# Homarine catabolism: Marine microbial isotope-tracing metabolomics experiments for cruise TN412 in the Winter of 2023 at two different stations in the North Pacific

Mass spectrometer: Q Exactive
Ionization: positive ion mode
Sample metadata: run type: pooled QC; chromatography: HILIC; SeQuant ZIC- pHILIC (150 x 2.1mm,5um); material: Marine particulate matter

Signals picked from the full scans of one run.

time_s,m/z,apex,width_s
173,99.092,4.1e4,17
173,109.102,3.8e4,32
174,355.934,1.5e5,72
174,200.894,3.4e4,23
174,215.087,3.0e4,27
175,399.109,3.0e4,46
176,112.421,5.6e4,20
176,357.967,4.7e4,32
176,235.913,4.1e4,18
176,339.920,2.5e4,7
176,465.041,2.5e4,8
177,315.300,2.6e4,5
177,313.143,2.5e4,9
178,181.122,2.7e4,9
178,310.061,2.6e4,18
178,69.045,1.0e5,13
178,398.994,6.3e4,21
178,400.992,3.5e4,11
178,93.045,3.2e4,19
178,432.239,2.9e4,19
178,318.028,2.5e4,7
178,114.113,2.4e4,4
179,233.915,5.7e4,17
179,126.092,3.6e4,25
179,121.966,3.5e4,13
179,339.088,2.9e4,7
179,168.069,2.6e4,10
179,68.050,2.5e4,6
180,384.978,2.6e4,18
181,149.014,5.7e4,36
181,103.956,4.5e4,12
181,257.267,3.5e4,14
181,157.097,2.6e4,21
182,282.839,3.6e4,57
182,359.966,2.8e4,14
183,153.139,3.7e4,36
183,244.191,3.0e4,10
184,226.165,3.0e4,14
184,109.076,2.7e4,22
187,86.097,9.2e4,54
